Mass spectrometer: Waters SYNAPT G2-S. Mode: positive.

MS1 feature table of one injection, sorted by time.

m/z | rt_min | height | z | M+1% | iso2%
222.957 | 5.09 | 1.3e2 | - | - | -
114.091 | 5.09 | 1.4e2 | - | - | -
136.112 | 5.09 | 1.2e2 | - | - | -
189.937 | 5.09 | 2.7e2 | - | - | -
184.884 | 5.09 | 2.2e2 | - | - | -
208.912 | 5.09 | 1.2e2 | - | - | -
143.959 | 5.09 | 8.9e1 | - | - | -
210.933 | 5.11 | 3.0e2 | - | - | -
193.906 | 5.11 | 2.9e2 | - | - | -
249.869 | 5.11 | 1.7e2 | - | - | -
635.619 | 5.11 | 1.3e2 | - | - | -
209.980 | 5.11 | 1.0e2 | - | - | -
597.681 | 5.11 | 2.5e2 | - | - | -
190.934 | 5.12 | 3.0e2 | - | - | -
624.630 | 5.12 | 6.8e2 | - | - | -
194.937 | 5.12 | 4.1e2 | - | - | -
280.095 | 5.12 | 3.8e2 | - | - | -
307.858 | 5.12 | 2.2e2 | - | - | -
158.087 | 5.12 | 1.8e2 | - | - | -
149.022 | 5.14 | 1.5e2 | - | - | -
250.878 | 5.14 | 1.4e2 | - | - | -
396.174 | 5.14 | 1.4e2 | - | - | -
219.053 | 5.15 | 5.9e2 | - | - | -
138.988 | 5.15 | 2.4e2 | - | - | -
247.881 | 5.15 | 9.7e1 | - | - | -
209.926 | 5.15 | 4.4e2 | - | - | -
161.012 | 5.15 | 1.5e2 | - | - | -
141.003 | 5.16 | 2.7e2 | - | - | -
280.869 | 5.16 | 1.7e2 | - | - | -
199.179 | 5.16 | 1.5e2 | - | - | -
282.905 | 5.16 | 1.3e2 | - | - | -
157.083 | 5.17 | 1.2e3 | - | - | -
217.858 | 5.17 | 2.3e2 | - | - | -
347.815 | 5.18 | 2.3e2 | - | - | -
261.901 | 5.18 | 2.3e2 | - | - | -
183.976 | 5.18 | 1.4e2 | - | - | -
209.983 | 5.18 | 1.0e2 | - | - | -
307.857 | 5.18 | 3.2e2 | - | - | -
262.855 | 5.18 | 2.5e2 | - | - | -
118.086 | 5.18 | 2.5e2 | - | - | -
183.113 | 5.18 | 1.8e2 | - | - | -
165.911 | 5.18 | 9.1e1 | - | - | -
125.986 | 5.19 | 3.2e2 | - | - | -
94.965 | 5.20 | 2.7e2 | - | - | -
189.935 | 5.20 | 2.1e2 | - | - | -
218.107 | 5.20 | 1.6e2 | - | - | -
223.907 | 5.20 | 1.2e2 | - | - | -
114.964 | 5.20 | 1.6e2 | - | - | -
214.916 | 5.21 | 6.6e2 | - | - | -
194.118 | 5.21 | 5.7e2 | - | - | -
597.673 | 5.21 | 2.6e2 | - | - | -
195.123 | 5.21 | 2.4e2 | - | - | -
200.145 | 5.21 | 2.0e2 | - | - | -
132.005 | 5.21 | 1.9e2 | - | - | -
213.885 | 5.21 | 1.4e2 | - | - | -
330.058 | 5.21 | 1.2e2 | - | - | -
101.940 | 5.21 | 9.6e1 | - | - | -
161.095 | 5.21 | 2.2e2 | - | - | -
173.048 | 5.22 | 2.6e2 | - | - | -
166.958 | 5.22 | 2.3e2 | - | - | -
172.976 | 5.22 | 1.9e2 | - | - | -
150.946 | 5.22 | 1.7e2 | - | - | -
152.056 | 5.23 | 3.7e2 | - | - | -
195.930 | 5.23 | 2.9e2 | - | - | -
116.975 | 5.23 | 2.8e2 | - | - | -
790.350 | 5.23 | 2.6e2 | - | - | -
109.969 | 5.23 | 1.9e2 | - | - | -
138.056 | 5.23 | 1.3e2 | - | - | -
331.844 | 5.23 | 1.2e2 | - | - | -
275.884 | 5.24 | 2.8e2 | - | - | -
605.272 | 5.24 | 2.5e2 | - | - | -
277.104 | 5.24 | 2.3e2 | - | - | -
624.636 | 5.25 | 5.3e2 | 2 | 38 | -
138.990 | 5.25 | 2.1e2 | - | - | -
111.968 | 5.26 | 4.6e2 | - | - | -
114.969 | 5.26 | 2.6e2 | - | - | -
277.881 | 5.26 | 1.4e2 | - | - | -
217.104 | 5.26 | 1.0e3 | - | - | -
99.968 | 5.26 | 2.8e2 | - | - | -
179.063 | 5.26 | 1.1e2 | - | - | -
114.091 | 5.26 | 1.1e2 | - | - | -
624.127 | 5.26 | 5.0e2 | 1 | 41 | -
175.918 | 5.26 | 2.6e2 | - | - | -
124.956 | 5.26 | 2.2e2 | - | - | -
92.967 | 5.26 | 2.2e2 | - | - | -
236.854 | 5.26 | 1.8e2 | - | - | -
222.958 | 5.26 | 1.7e2 | - | - | -
282.905 | 5.26 | 1.6e2 | - | - | -
209.978 | 5.26 | 1.2e2 | - | - | -
112.050 | 5.27 | 2.8e2 | - | - | -
103.956 | 5.27 | 2.3e2 | - | - | -
135.992 | 5.27 | 1.6e2 | - | - | -
140.962 | 5.27 | 1.5e2 | - | - | -
84.960 | 5.28 | 1.4e3 | - | - | -
190.932 | 5.28 | 4.1e2 | - | - | -
239.148 | 5.28 | 4.1e2 | - | - | -
199.180 | 5.28 | 2.7e2 | - | - | -
210.929 | 5.28 | 1.9e2 | - | - | -
224.948 | 5.28 | 1.2e2 | - | - | -
172.978 | 5.31 | 2.5e2 | - | - | -
179.928 | 5.31 | 2.5e2 | - | - | -
193.906 | 5.32 | 3.1e2 | - | - | -
161.012 | 5.32 | 2.7e2 | - | - | -
195.121 | 5.32 | 1.6e2 | - | - | -
106.004 | 5.32 | 1.4e2 | - | - | -
348.067 | 5.32 | 1.2e2 | - | - | -
89.071 | 5.32 | 1.1e2 | - | - | -
262.853 | 5.32 | 1.1e2 | - | - | -
209.928 | 5.32 | 3.0e2 | - | - | -
234.932 | 5.32 | 1.9e2 | - | - | -
101.939 | 5.32 | 1.3e2 | - | - | -
143.959 | 5.32 | 1.2e2 | - | - | -
395.676 | 5.33 | 3.9e2 | - | - | -
149.024 | 5.33 | 2.0e2 | - | - | -
114.964 | 5.33 | 1.1e2 | - | - | -
261.129 | 5.34 | 1.0e3 | - | - | -
624.134 | 5.34 | 3.0e2 | - | - | -
161.096 | 5.34 | 1.7e2 | - | - | -
233.077 | 5.34 | 1.3e2 | - | - | -
173.078 | 5.34 | 6.1e2 | - | - | -
175.920 | 5.34 | 2.2e2 | - | - | -
145.036 | 5.34 | 2.1e2 | - | - | -
275.881 | 5.34 | 1.4e2 | - | - | -
136.075 | 5.34 | 1.4e2 | - | - | -
165.910 | 5.34 | 1.2e2 | - | - | -
93.975 | 5.34 | 1.2e2 | - | - | -
139.987 | 5.35 | 7.0e2 | - | - | -
156.042 | 5.35 | 3.2e2 | - | - | -
114.971 | 5.35 | 2.8e2 | - | - | -
189.936 | 5.35 | 2.2e2 | - | - | -
130.008 | 5.35 | 1.3e2 | - | - | -
325.859 | 5.35 | 8.5e1 | - | - | -
624.129 | 5.36 | 6.2e2 | - | - | -
94.965 | 5.36 | 2.8e2 | - | - | -
143.961 | 5.36 | 2.6e2 | - | - | -
190.934 | 5.37 | 3.4e2 | - | - | -
219.897 | 5.37 | 2.7e2 | - | - | -
791.349 | 5.37 | 2.2e2 | - | - | -
261.130 | 5.38 | 7.0e2 | - | - | -
392.811 | 5.38 | 2.1e2 | - | - | -
90.977 | 5.38 | 1.2e2 | - | - | -
233.911 | 5.38 | 1.1e2 | - | - | -
171.148 | 5.39 | 5.9e2 | - | - | -
242.889 | 5.39 | 1.4e2 | - | - | -
426.987 | 5.39 | 1.3e2 | - | - | -
145.953 | 5.39 | 1.2e2 | - | - | -
133.086 | 5.40 | 3.0e2 | - | - | -
177.953 | 5.40 | 1.7e2 | - | - | -
413.262 | 5.40 | 1.6e2 | - | - | -
114.967 | 5.40 | 3.4e2 | - | - | -
210.932 | 5.40 | 2.6e2 | - | - | -
183.920 | 5.40 | 2.3e2 | - | - | -
277.103 | 5.40 | 2.1e2 | - | - | -
247.881 | 5.40 | 1.9e2 | - | - | -
115.965 | 5.40 | 1.7e2 | - | - | -
138.968 | 5.40 | 1.6e2 | - | - | -
141.000 | 5.40 | 9.1e1 | - | - | -
268.909 | 5.41 | 3.9e2 | - | - | -
191.937 | 5.41 | 3.4e2 | - | - | -
192.947 | 5.41 | 3.3e2 | - | - | -
219.055 | 5.41 | 3.3e2 | - | - | -
99.969 | 5.41 | 3.0e2 | - | - | -
153.910 | 5.41 | 2.1e2 | - | - | -
236.938 | 5.41 | 1.8e2 | - | - | -
102.013 | 5.42 | 3.6e2 | - | - | -
181.933 | 5.42 | 1.9e2 | - | - | -
625.639 | 5.42 | 1.7e2 | - | - | -
208.942 | 5.42 | 1.5e2 | - | - | -
209.926 | 5.42 | 3.1e2 | - | - | -
183.112 | 5.42 | 1.8e2 | - | - | -
139.963 | 5.42 | 1.5e2 | - | - | -
177.126 | 5.42 | 1.4e2 | - | - | -
122.060 | 5.42 | 1.3e2 | - | - | -
127.979 | 5.42 | 2.5e2 | - | - | -
97.029 | 5.42 | 2.2e2 | - | - | -
142.961 | 5.42 | 1.3e2 | - | - | -
191.941 | 5.43 | 3.6e2 | - | - | -
247.890 | 5.43 | 1.7e2 | - | - | -
192.944 | 5.44 | 4.6e2 | - | - | -
114.965 | 5.44 | 2.5e2 | - | - | -
141.001 | 5.44 | 1.4e2 | - | - | -
144.080 | 5.44 | 4.2e2 | - | - | -
246.861 | 5.44 | 3.0e2 | - | - | -
231.119 | 5.44 | 2.0e2 | - | - | -
144.982 | 5.44 | 1.9e2 | - | - | -
136.112 | 5.44 | 1.7e2 | - | - | -
140.067 | 5.44 | 1.6e2 | - | - | -
130.008 | 5.44 | 1.1e2 | - | - | -
232.889 | 5.44 | 1.7e2 | - | - | -
165.911 | 5.44 | 1.6e2 | - | - | -
161.009 | 5.45 | 1.4e2 | - | - | -
605.274 | 5.46 | 1.6e2 | - | - | -
98.975 | 5.46 | 9.5e1 | - | - | -
280.096 | 5.46 | 3.8e2 | - | - | -
261.905 | 5.46 | 2.3e2 | - | - | -
643.100 | 5.46 | 1.8e2 | - | - | -
103.955 | 5.46 | 1.6e2 | - | - | -
260.935 | 5.46 | 1.4e2 | - | - | -
395.676 | 5.46 | 4.3e2 | - | - | -
166.958 | 5.46 | 2.6e2 | - | - | -
